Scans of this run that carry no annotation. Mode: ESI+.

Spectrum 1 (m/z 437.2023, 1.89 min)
medium [5 to 20%]: 197.127 213.128 98.063 130.049 391.347 182.136 228.883 135.840 229.127 227.099 120.053 176.831 196.104 187.071 236.091 143.084 85.058 119.071
large [over 20%]: 244.128 169.133 147.077 136.076

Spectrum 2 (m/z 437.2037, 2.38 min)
medium [5 to 20%]: 213.093 365.179 230.112 189.075 213.119 184.991 233.081 130.998 182.085 233.129 208.114 258.062 195.036 229.094 292.065 254.042 114.054
large [over 20%]: 203.100 136.074 207.112 244.132 204.106

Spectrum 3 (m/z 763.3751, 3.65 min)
medium [5 to 20%]: 244.127 229.156 186.126 674.347 649.324 449.187 212.096 746.344 407.229 489.229 86.095 230.127 326.209 459.252 461.211 247.152 264.121 426.169 502.309 619.123 373.141
large [over 20%]: 763.377

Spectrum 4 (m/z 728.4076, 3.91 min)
medium [5 to 20%]: 244.130 187.110 229.155 489.238 156.082 455.230 607.249 245.109 246.131 615.319 147.075 480.280 211.139 495.253 710.392 693.370 255.107 711.384 261.114 399.713 497.314
large [over 20%]: 728.409

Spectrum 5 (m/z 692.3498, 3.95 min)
medium [5 to 20%]: 380.160 244.128 263.102 410.168 344.180 638.321 255.167 572.312 376.219 197.093 639.320 217.129 530.299 230.157 211.139 281.115 428.182 155.084 302.151 283.108
large [over 20%]: 229.154 608.307

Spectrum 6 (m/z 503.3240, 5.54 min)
medium [5 to 20%]: 261.168 242.149 221.811 162.053 285.028 134.071 332.949 213.087 121.049 247.770 246.170 376.997 245.174 321.040 408.315 247.866 325.924 362.983 242.187 362.154
large [over 20%]: 244.170 260.163

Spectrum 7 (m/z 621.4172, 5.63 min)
medium [5 to 20%]: 185.008 244.175 137.071 446.087 370.223 212.085 259.944 301.990 147.131 458.819 453.309 477.490 506.985 540.002 189.171 167.983 376.881 129.105 337.105 393.296 375.894
large [over 20%]: 621.418

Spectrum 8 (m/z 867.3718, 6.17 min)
medium [5 to 20%]: 455.165 438.195
large [over 20%]: 453.166 454.169

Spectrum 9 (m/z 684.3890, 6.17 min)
medium [5 to 20%]: 268.153 120.086 272.154 427.093 79.913 129.105 562.196 162.049 135.000 170.030 319.116 292.072 269.152 281.094 186.101 438.202 415.732 657.286 300.927
large [over 20%]: 270.183 437.190 271.188

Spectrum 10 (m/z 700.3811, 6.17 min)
medium [5 to 20%]: 287.183 392.047 569.113 325.974 532.388 102.066 207.936 176.036 288.191 571.154 268.269 217.131 623.002 239.965 116.126 333.098 169.015 248.145 313.266 330.176
large [over 20%]: 286.179 437.194

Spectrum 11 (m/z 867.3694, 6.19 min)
small [up to 5%]: 536.975
medium [5 to 20%]: 455.167 438.207 209.032 459.782 454.235 807.274 131.004 303.117 151.007 405.424 583.247 594.744 154.086 177.066 639.126 611.332 770.956 840.810 193.020
large [over 20%]: 453.169 454.168

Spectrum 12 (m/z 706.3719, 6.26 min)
medium [5 to 20%]: 129.109 522.013 574.518 107.973 435.652 169.020 368.301 176.070 439.211 120.088 489.990 551.136 610.997 542.290 151.006 504.973 542.772 320.182 220.923 304.125
large [over 20%]: 437.192 438.193

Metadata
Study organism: Homo sapiens
Mass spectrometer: maXis
Study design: Clinical bacterial isolates from cystic fibrosis patients were grown on Todd Hewitt agar and profiled by LC-MS. Runs include isolates of several species plus blanks and mixed controls.
Preparation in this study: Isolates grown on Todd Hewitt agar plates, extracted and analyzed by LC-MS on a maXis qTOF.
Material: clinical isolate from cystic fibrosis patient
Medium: Todd Hewitt agar
Title: CF Strains Todd Hewitt Agar
Keywords: Cystic fibrosis, bacterial isolates
Accession: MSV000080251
